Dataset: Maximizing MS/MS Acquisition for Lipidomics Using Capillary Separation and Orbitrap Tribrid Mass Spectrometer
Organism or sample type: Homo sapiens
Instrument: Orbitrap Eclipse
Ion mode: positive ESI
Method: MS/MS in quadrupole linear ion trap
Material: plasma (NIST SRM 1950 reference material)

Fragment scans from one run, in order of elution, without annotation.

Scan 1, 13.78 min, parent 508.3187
- [87.028, 7]
- [123.069, 7]
- [132.999, 9]
- [306.931, 7]
- [307.265, 33]
- [323.149, 8]
- [361.127, 15]
- [363.272, 69]
- [379.196, 100]
- [417.284, 12]
- [419.069, 11]
- [435.153, 68]
- [435.480, 38]
- [445.246, 55]
- [473.282, 22]
- [474.940, 7]
- [490.424, 11]
- [491.273, 23]

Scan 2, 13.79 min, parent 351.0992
- [54.946, 7]
- [56.986, 4]
- [58.073, 5]
- [71.050, 4]
- [89.084, 8]
- [98.996, 100]
- [100.976, 4]
- [102.128, 5]
- [123.095, 17]
- [124.101, 23]
- [124.992, 3]
- [133.067, 6]
- [138.017, 89]
- [164.040, 4]
- [171.130, 5]
- [184.094, 3]
- [194.940, 4]
- [202.211, 4]

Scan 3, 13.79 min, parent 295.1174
- [56.951, 8]
- [73.010, 20]
- [91.010, 25]
- [133.095, 4]
- [193.176, 3]
- [221.214, 5]
- [224.996, 100]
- [226.941, 17]
- [239.091, 5]

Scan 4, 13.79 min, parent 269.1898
- [54.898, 38]
- [57.051, 20]
- [69.042, 22]
- [71.064, 9]
- [81.028, 15]
- [83.035, 14]
- [85.004, 6]
- [95.124, 14]
- [97.078, 7]
- [99.055, 100]
- [107.044, 7]
- [109.108, 21]
- [123.093, 13]
- [135.126, 6]
- [137.080, 7]
- [149.109, 6]
- [209.143, 7]
- [233.197, 5]

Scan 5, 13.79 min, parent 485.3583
- [57.002, 21]
- [71.051, 22]
- [89.083, 66]
- [102.118, 44]
- [119.160, 24]
- [123.041, 32]
- [133.116, 56]
- [134.162, 19]
- [177.098, 21]
- [178.136, 12]
- [184.114, 100]
- [202.138, 24]
- [241.090, 12]
- [283.130, 13]
- [327.001, 15]
- [362.866, 37]
- [385.295, 28]
- [468.262, 29]

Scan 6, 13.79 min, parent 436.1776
- [113.147, 3]
- [118.847, 5]
- [120.129, 100]
- [132.990, 4]

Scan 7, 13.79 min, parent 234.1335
- [56.975, 10]
- [71.038, 8]
- [83.037, 15]
- [89.100, 8]
- [97.116, 6]
- [101.030, 8]
- [111.032, 49]
- [116.998, 6]
- [122.122, 10]
- [128.944, 6]
- [146.954, 8]
- [155.002, 61]
- [173.047, 64]
- [199.158, 10]
- [206.055, 8]
- [217.111, 60]
- [219.148, 23]
- [234.136, 100]

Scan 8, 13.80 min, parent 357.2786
- [56.974, 48]
- [73.073, 68]
- [81.041, 49]
- [91.099, 66]
- [95.048, 63]
- [109.022, 36]
- [121.048, 30]
- [149.163, 50]
- [161.022, 37]
- [177.096, 35]
- [191.179, 30]
- [195.159, 33]
- [215.124, 41]
- [247.221, 47]
- [287.053, 100]
- [301.226, 39]
- [321.191, 32]
- [339.249, 67]

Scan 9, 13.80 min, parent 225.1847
- [54.930, 100]
- [56.999, 22]
- [68.947, 11]
- [78.986, 15]
- [81.114, 45]
- [85.004, 5]
- [95.090, 18]
- [97.078, 6]
- [99.060, 5]
- [105.016, 96]
- [109.093, 10]
- [123.051, 8]
- [137.167, 5]
- [146.877, 16]
- [169.075, 5]
- [196.933, 6]
- [207.208, 18]
- [208.981, 13]

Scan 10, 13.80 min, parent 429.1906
- [57.043, 12]
- [71.057, 8]
- [73.069, 26]
- [91.018, 24]
- [98.970, 29]
- [119.119, 15]
- [123.042, 8]
- [133.036, 69]
- [140.144, 9]
- [149.037, 20]
- [166.934, 15]
- [186.062, 11]
- [203.055, 32]
- [204.143, 33]
- [205.090, 15]
- [209.032, 11]
- [341.048, 20]
- [358.920, 100]

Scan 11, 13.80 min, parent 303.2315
- [56.979, 30]
- [81.004, 33]
- [94.974, 41]
- [99.005, 63]
- [99.989, 30]
- [105.075, 28]
- [121.081, 50]
- [123.113, 56]
- [133.041, 41]
- [148.956, 42]
- [161.098, 36]
- [164.988, 34]
- [173.138, 45]
- [175.091, 35]
- [202.052, 30]
- [203.142, 30]
- [275.238, 33]
- [285.141, 100]

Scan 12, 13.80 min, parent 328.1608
- [56.965, 11]
- [71.076, 5]
- [73.000, 6]
- [83.091, 5]
- [84.995, 9]
- [91.061, 14]
- [98.941, 15]
- [123.085, 8]
- [154.098, 6]
- [165.061, 5]
- [202.081, 8]
- [221.107, 73]
- [225.055, 21]
- [226.991, 6]
- [233.964, 9]
- [239.042, 100]
- [268.197, 7]
- [310.295, 8]

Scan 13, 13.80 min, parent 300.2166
- [56.964, 50]
- [57.985, 36]
- [81.047, 19]
- [85.060, 21]
- [86.116, 89]
- [94.936, 16]
- [102.085, 27]
- [103.993, 32]
- [108.993, 11]
- [112.134, 12]
- [123.053, 55]
- [142.899, 19]
- [193.059, 16]
- [202.035, 48]
- [212.137, 13]
- [216.136, 26]
- [244.105, 32]
- [282.202, 100]

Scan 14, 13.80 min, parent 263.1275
- [57.069, 52]
- [67.063, 45]
- [68.992, 59]
- [81.074, 83]
- [83.006, 48]
- [95.036, 100]
- [107.147, 45]
- [109.121, 89]
- [122.973, 79]
- [133.038, 85]
- [137.171, 35]
- [146.971, 35]
- [151.092, 45]
- [160.956, 54]
- [163.043, 39]
- [203.064, 40]
- [207.137, 41]
- [221.118, 58]

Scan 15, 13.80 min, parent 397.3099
- [81.005, 3]
- [85.095, 5]
- [88.976, 4]
- [119.088, 100]
- [123.079, 3]
- [133.039, 12]
- [135.080, 7]
- [146.985, 3]
- [159.089, 4]
- [199.141, 3]
- [232.986, 6]
- [361.320, 3]
- [379.274, 6]

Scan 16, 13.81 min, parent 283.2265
- [54.949, 11]
- [88.076, 39]
- [142.092, 100]

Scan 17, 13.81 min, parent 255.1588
- [54.951, 14]
- [57.013, 30]
- [68.960, 19]
- [70.978, 12]
- [81.016, 19]
- [83.010, 19]
- [95.094, 16]
- [97.090, 15]
- [109.099, 16]
- [111.036, 12]
- [121.127, 11]
- [135.078, 14]
- [157.039, 30]
- [181.039, 11]
- [195.064, 26]
- [199.120, 100]
- [213.062, 18]
- [237.200, 16]

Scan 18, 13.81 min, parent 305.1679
- [55.023, 19]
- [57.039, 21]
- [72.999, 18]
- [80.948, 15]
- [99.068, 96]
- [106.898, 15]
- [109.051, 17]
- [111.085, 18]
- [113.111, 31]
- [132.831, 16]
- [163.964, 34]
- [165.022, 100]
- [166.027, 36]
- [200.080, 59]
- [202.075, 13]
- [227.931, 12]
- [244.164, 54]
- [260.234, 14]

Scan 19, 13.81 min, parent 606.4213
- [89.019, 48]
- [91.070, 14]
- [133.050, 56]
- [148.945, 43]
- [167.007, 20]
- [177.140, 14]
- [219.174, 13]
- [221.066, 41]
- [224.944, 56]
- [226.962, 26]
- [239.051, 100]
- [263.168, 20]
- [264.257, 34]
- [281.177, 14]
- [295.174, 26]
- [299.188, 24]
- [415.166, 16]
- [589.291, 14]

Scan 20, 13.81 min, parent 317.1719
- [56.915, 38]
- [80.976, 37]
- [106.987, 29]
- [109.105, 52]
- [121.158, 73]
- [123.100, 34]
- [132.999, 70]
- [135.099, 27]
- [144.995, 34]
- [159.013, 47]
- [189.110, 36]
- [215.261, 43]
- [216.188, 44]
- [217.074, 100]
- [229.260, 28]
- [260.965, 28]
- [271.105, 64]
- [299.180, 94]

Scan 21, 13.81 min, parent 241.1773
- [56.974, 98]
- [68.975, 41]
- [69.908, 22]
- [70.958, 41]
- [81.090, 39]
- [86.024, 35]
- [88.004, 100]
- [90.969, 24]
- [95.105, 27]
- [96.000, 24]
- [109.000, 38]
- [126.022, 23]
- [158.061, 59]
- [181.993, 23]
- [200.025, 51]
- [206.046, 23]
- [215.753, 28]
- [223.992, 51]

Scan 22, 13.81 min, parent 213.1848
- [54.986, 61]
- [56.947, 73]
- [69.039, 100]
- [71.033, 21]
- [81.013, 32]
- [83.081, 46]
- [95.070, 32]
- [97.130, 55]
- [99.020, 27]
- [109.068, 21]
- [111.053, 53]
- [121.135, 34]
- [129.103, 19]
- [141.014, 22]
- [143.067, 23]
- [157.161, 34]
- [171.093, 20]
- [185.156, 25]

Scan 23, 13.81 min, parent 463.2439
- [72.995, 12]
- [91.025, 9]
- [148.977, 16]
- [149.987, 6]
- [167.012, 6]
- [224.945, 6]
- [255.108, 6]
- [299.133, 23]
- [311.231, 9]
- [339.092, 9]
- [341.900, 13]
- [354.237, 37]
- [355.256, 29]
- [358.943, 37]
- [359.969, 100]
- [370.200, 6]
- [430.077, 37]
- [446.187, 6]

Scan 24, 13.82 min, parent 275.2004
- [85.047, 5]
- [95.051, 6]
- [105.039, 100]
- [135.023, 3]
- [197.013, 54]
- [201.114, 3]
- [257.155, 14]

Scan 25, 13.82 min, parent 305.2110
- [56.965, 8]
- [69.024, 9]
- [71.028, 5]
- [81.016, 9]
- [95.134, 10]
- [111.080, 8]
- [121.061, 10]
- [123.126, 11]
- [135.126, 12]
- [137.032, 5]
- [149.055, 7]
- [163.003, 8]
- [163.953, 70]
- [164.974, 100]
- [199.094, 77]
- [263.122, 8]
- [269.254, 6]
- [287.208, 14]

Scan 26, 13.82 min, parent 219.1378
- [44.910, 14]
- [54.897, 16]
- [82.993, 13]
- [84.036, 10]
- [89.086, 6]
- [100.109, 100]
- [101.078, 15]
- [111.020, 35]
- [112.060, 38]
- [127.983, 6]
- [129.040, 10]
- [130.076, 6]
- [155.070, 20]
- [155.977, 55]
- [174.033, 22]
- [199.837, 6]
- [202.977, 11]
- [217.083, 14]

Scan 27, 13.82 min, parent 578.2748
- [119.059, 100]
- [123.136, 4]
- [129.044, 7]
- [133.035, 17]
- [156.994, 11]
- [184.122, 4]
- [241.052, 6]
- [279.098, 9]
- [280.222, 3]
- [281.051, 7]
- [293.243, 4]
- [355.950, 4]
- [359.116, 3]
- [391.721, 4]
- [411.477, 4]
- [437.277, 5]
- [501.044, 4]
- [560.154, 3]

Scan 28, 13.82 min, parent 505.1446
- [121.007, 23]
- [123.103, 4]
- [133.052, 5]
- [149.131, 5]
- [164.946, 100]
- [166.006, 21]
- [166.934, 44]
- [174.785, 6]
- [299.009, 4]
- [338.984, 3]
- [341.029, 11]
- [411.131, 23]
- [418.728, 4]
- [487.218, 5]

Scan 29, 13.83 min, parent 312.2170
- [56.960, 28]
- [69.072, 11]
- [72.959, 28]
- [74.019, 18]
- [91.087, 19]
- [135.069, 9]
- [221.065, 33]
- [222.094, 82]
- [224.880, 14]
- [225.239, 25]
- [225.980, 36]
- [227.057, 13]
- [239.122, 45]
- [239.999, 100]
- [249.125, 12]
- [267.047, 11]
- [295.130, 9]
- [312.220, 90]

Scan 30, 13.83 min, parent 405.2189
- [57.011, 32]
- [71.011, 23]
- [119.105, 100]
- [149.040, 54]
- [151.110, 22]
- [222.080, 20]
- [225.002, 21]
- [226.020, 43]
- [227.059, 31]
- [227.918, 34]
- [241.109, 49]
- [243.055, 78]
- [298.084, 37]
- [299.208, 23]
- [302.212, 24]
- [345.274, 22]
- [349.323, 22]
- [363.169, 35]

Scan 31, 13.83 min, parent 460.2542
- [73.086, 9]
- [119.083, 100]
- [123.069, 9]
- [133.054, 24]
- [135.092, 15]
- [148.938, 17]
- [149.860, 9]
- [166.892, 17]
- [216.200, 14]
- [225.056, 24]
- [225.985, 15]
- [239.065, 17]
- [240.230, 9]
- [241.064, 16]
- [242.179, 14]
- [246.160, 16]
- [299.146, 13]
- [300.105, 15]

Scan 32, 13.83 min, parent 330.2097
- [57.051, 10]
- [67.045, 7]
- [81.026, 7]
- [83.109, 7]
- [85.006, 7]
- [91.105, 100]
- [95.043, 13]
- [97.047, 9]
- [98.973, 10]
- [109.117, 10]
- [110.985, 7]
- [113.052, 8]
- [123.097, 12]
- [149.025, 50]
- [164.998, 7]
- [193.138, 9]
- [223.057, 10]
- [241.090, 10]

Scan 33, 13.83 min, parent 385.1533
- [73.074, 23]
- [91.092, 22]
- [148.987, 19]
- [166.956, 17]
- [169.059, 10]
- [221.031, 17]
- [223.087, 36]
- [225.028, 49]
- [226.090, 26]
- [227.064, 100]
- [239.096, 32]
- [240.020, 11]
- [241.091, 36]
- [297.192, 21]
- [299.070, 17]
- [300.932, 29]
- [331.103, 32]
- [369.328, 11]

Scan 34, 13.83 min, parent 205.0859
- [56.901, 17]
- [70.009, 17]
- [82.887, 21]
- [88.074, 20]
- [95.094, 18]
- [109.005, 32]
- [118.941, 17]
- [122.048, 51]
- [135.150, 17]
- [146.004, 20]
- [147.987, 16]
- [149.037, 56]
- [150.043, 76]
- [162.092, 16]
- [164.033, 31]
- [164.999, 100]
- [188.009, 39]
- [191.050, 42]

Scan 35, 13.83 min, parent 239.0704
- [56.976, 3]
- [73.044, 3]
- [91.028, 23]
- [119.161, 100]
- [221.126, 8]

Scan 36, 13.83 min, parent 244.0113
- [54.979, 69]
- [56.982, 5]
- [61.963, 7]
- [72.985, 25]
- [83.050, 100]
- [84.909, 9]
- [97.108, 4]
- [102.069, 5]
- [112.030, 9]
- [113.954, 3]
- [121.032, 4]
- [132.058, 5]
- [157.997, 6]
- [159.841, 28]
- [169.996, 5]
- [188.051, 8]
- [216.029, 15]
- [226.148, 12]

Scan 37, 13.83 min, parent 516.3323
- [85.106, 9]
- [102.086, 100]
- [104.131, 7]
- [119.111, 29]
- [134.941, 8]
- [184.083, 6]
- [241.074, 3]
- [498.486, 3]

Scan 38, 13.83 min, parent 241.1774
- [54.933, 63]
- [56.966, 73]
- [71.093, 31]
- [81.022, 32]
- [84.973, 33]
- [95.113, 30]
- [105.093, 100]
- [113.041, 31]
- [123.100, 80]
- [145.083, 66]
- [158.963, 46]
- [165.024, 27]
- [173.142, 34]
- [187.186, 77]
- [201.101, 35]
- [202.095, 29]
- [215.145, 28]
- [225.114, 35]

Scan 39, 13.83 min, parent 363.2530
- [57.022, 48]
- [81.090, 36]
- [84.069, 22]
- [95.060, 14]
- [102.067, 26]
- [123.104, 67]
- [143.041, 39]
- [148.999, 100]
- [159.077, 11]
- [184.107, 27]
- [193.081, 19]
- [202.138, 76]
- [203.066, 11]
- [216.153, 28]
- [250.929, 29]
- [285.293, 12]
- [307.107, 14]
- [345.256, 11]

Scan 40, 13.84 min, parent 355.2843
- [56.987, 17]
- [69.012, 6]
- [73.090, 69]
- [81.048, 6]
- [83.016, 6]
- [91.090, 70]
- [109.108, 10]
- [119.047, 18]
- [123.130, 8]
- [135.043, 6]
- [149.075, 8]
- [225.134, 6]
- [267.128, 9]
- [268.784, 7]
- [269.145, 7]
- [285.050, 100]
- [299.035, 14]
- [337.198, 10]

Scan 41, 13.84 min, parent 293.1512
- [57.013, 4]
- [101.060, 8]
- [123.040, 100]
- [149.059, 8]
- [181.003, 3]
- [197.030, 15]
- [209.096, 4]
- [237.019, 8]

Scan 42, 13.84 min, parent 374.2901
- [67.038, 66]
- [81.012, 76]
- [85.040, 100]
- [91.071, 48]
- [94.969, 42]
- [102.070, 42]
- [113.069, 63]
- [123.114, 90]
- [129.088, 64]
- [143.087, 36]
- [191.210, 38]
- [201.989, 53]
- [216.049, 38]
- [227.185, 69]
- [284.743, 46]
- [286.030, 56]
- [314.292, 35]
- [328.173, 42]

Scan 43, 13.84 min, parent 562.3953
- [89.057, 66]
- [119.058, 45]
- [133.046, 100]
- [133.992, 12]
- [165.146, 13]
- [176.922, 16]
- [178.145, 13]
- [219.134, 23]
- [220.263, 19]
- [234.200, 15]
- [263.248, 19]
- [264.055, 29]
- [345.086, 14]
- [428.231, 11]
- [448.313, 24]
- [527.217, 12]
- [545.335, 43]
- [546.374, 46]

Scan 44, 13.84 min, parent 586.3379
- [89.012, 6]
- [102.089, 3]
- [119.110, 100]
- [120.099, 20]
- [133.055, 7]
- [142.004, 4]
- [155.090, 4]
- [213.016, 4]
- [270.279, 3]
- [284.205, 4]
- [329.306, 6]
- [397.166, 4]
- [398.285, 10]
- [413.157, 6]
- [426.213, 9]
- [545.281, 4]
- [570.152, 5]
- [570.539, 6]

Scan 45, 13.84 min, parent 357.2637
- [56.975, 39]
- [66.985, 37]
- [73.050, 74]
- [80.963, 51]
- [91.108, 75]
- [95.093, 59]
- [109.069, 66]
- [121.006, 41]
- [123.004, 52]
- [135.134, 67]
- [149.067, 54]
- [161.048, 37]
- [163.131, 38]
- [175.091, 36]
- [247.139, 62]
- [287.035, 100]
- [329.135, 44]
- [339.239, 52]

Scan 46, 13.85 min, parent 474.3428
- [57.068, 32]
- [59.929, 24]
- [89.017, 85]
- [119.106, 96]
- [120.949, 42]
- [133.065, 100]
- [134.983, 23]
- [165.070, 63]
- [176.976, 22]
- [209.056, 20]
- [216.132, 40]
- [219.217, 29]
- [259.945, 22]
- [263.116, 46]
- [307.134, 19]
- [324.257, 22]
- [359.147, 78]
- [457.277, 75]

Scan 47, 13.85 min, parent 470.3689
- [58.947, 23]
- [71.016, 56]
- [87.026, 30]
- [89.020, 100]
- [102.139, 45]
- [123.077, 22]
- [133.048, 64]
- [142.089, 16]
- [177.175, 22]
- [184.150, 26]
- [226.181, 16]
- [329.367, 16]
- [399.278, 22]
- [417.378, 42]
- [424.254, 17]
- [451.996, 21]
- [452.379, 36]
- [453.411, 39]

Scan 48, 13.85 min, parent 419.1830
- [56.945, 30]
- [71.036, 75]
- [85.059, 45]
- [148.982, 100]
- [307.104, 4]
- [359.133, 4]
- [401.167, 7]

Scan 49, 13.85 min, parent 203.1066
- [54.971, 13]
- [66.907, 10]
- [80.970, 8]
- [84.991, 14]
- [103.886, 8]
- [109.077, 38]
- [121.926, 17]
- [133.994, 26]
- [143.123, 9]
- [145.090, 11]
- [147.168, 11]
- [148.021, 15]
- [158.121, 8]
- [160.966, 23]
- [162.051, 100]
- [176.021, 10]
- [186.031, 32]
- [189.118, 13]

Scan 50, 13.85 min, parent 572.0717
- [68.919, 9]
- [71.043, 16]
- [85.002, 22]
- [89.042, 52]
- [112.017, 18]
- [115.133, 8]
- [117.126, 7]
- [130.021, 100]
- [130.919, 5]
- [133.089, 66]
- [142.072, 6]
- [177.031, 11]
- [221.154, 8]
- [231.133, 5]
- [283.081, 7]
- [415.219, 18]
- [554.351, 5]
- [555.454, 7]

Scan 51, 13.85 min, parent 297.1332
- [54.905, 19]
- [57.027, 19]
- [69.059, 13]
- [72.985, 24]
- [81.087, 19]
- [83.062, 12]
- [91.059, 30]
- [93.008, 12]
- [95.081, 12]
- [109.095, 15]
- [133.000, 41]
- [225.033, 41]
- [225.953, 19]
- [227.063, 100]
- [229.061, 15]
- [279.204, 20]
- [280.967, 16]
- [283.039, 25]

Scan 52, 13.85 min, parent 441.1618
- [71.093, 5]
- [80.991, 4]
- [85.019, 6]
- [89.010, 12]
- [99.036, 100]
- [102.042, 4]
- [119.158, 19]
- [123.100, 4]
- [127.139, 5]
- [133.097, 12]
- [134.066, 6]
- [163.937, 4]
- [177.027, 4]
- [181.074, 7]
- [284.081, 4]
- [352.081, 28]
- [405.268, 5]
- [423.355, 4]

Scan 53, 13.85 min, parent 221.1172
- [42.942, 6]
- [57.035, 14]
- [57.964, 6]
- [72.986, 72]
- [74.009, 35]
- [91.059, 100]
- [91.949, 52]
- [96.098, 8]
- [137.015, 9]
- [137.978, 7]
- [143.018, 7]
- [144.038, 12]
- [162.055, 18]
- [166.048, 14]
- [179.074, 7]
- [180.082, 22]
- [194.180, 9]
- [207.953, 7]

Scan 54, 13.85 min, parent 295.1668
- [57.031, 7]
- [73.028, 20]
- [91.087, 22]
- [133.129, 4]
- [221.129, 3]
- [225.016, 100]
- [227.048, 15]
- [239.050, 5]

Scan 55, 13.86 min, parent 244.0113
- [54.928, 20]
- [69.060, 45]
- [83.035, 22]
- [97.045, 13]
- [100.988, 9]
- [102.038, 17]
- [109.015, 14]
- [110.956, 17]
- [114.024, 10]
- [115.059, 100]
- [132.028, 8]
- [133.898, 9]
- [161.957, 46]
- [190.116, 12]
- [210.978, 14]
- [215.929, 10]
- [218.052, 13]
- [228.079, 9]

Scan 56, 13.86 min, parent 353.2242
- [56.986, 15]
- [71.095, 9]
- [81.096, 10]
- [83.091, 11]
- [97.045, 9]
- [98.991, 27]
- [100.011, 16]
- [109.085, 11]
- [119.049, 21]
- [121.032, 11]
- [123.090, 17]
- [133.074, 11]
- [195.105, 11]
- [233.159, 8]
- [241.178, 15]
- [297.196, 100]
- [317.175, 8]
- [335.239, 21]

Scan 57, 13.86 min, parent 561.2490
- [81.040, 4]
- [102.038, 5]
- [105.000, 4]
- [119.120, 100]
- [133.068, 65]
- [165.046, 4]
- [241.138, 5]
- [279.087, 3]
- [343.192, 4]
- [385.211, 3]
- [427.163, 5]
- [520.509, 3]
- [526.107, 3]
- [543.520, 5]

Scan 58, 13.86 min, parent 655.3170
- [82.953, 6]
- [226.848, 6]
- [249.247, 5]
- [283.180, 8]
- [313.066, 21]
- [369.109, 28]
- [411.169, 7]
- [437.135, 35]
- [487.195, 16]
- [517.551, 5]
- [533.196, 6]
- [543.199, 65]
- [543.810, 12]
- [548.336, 7]
- [589.317, 5]
- [599.273, 100]
- [605.358, 7]
- [637.272, 12]

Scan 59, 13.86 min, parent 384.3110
- [81.073, 44]
- [84.945, 100]
- [102.100, 40]
- [117.045, 68]
- [123.029, 54]
- [129.038, 41]
- [131.054, 23]
- [133.068, 37]
- [145.132, 40]
- [156.991, 86]
- [184.126, 34]
- [197.099, 46]
- [197.985, 30]
- [202.000, 54]
- [234.196, 23]
- [253.158, 26]
- [284.292, 56]
- [322.308, 24]

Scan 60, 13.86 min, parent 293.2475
- [101.039, 9]
- [123.008, 100]
- [148.931, 8]
- [180.999, 4]
- [197.086, 15]
- [209.096, 5]
- [237.054, 6]
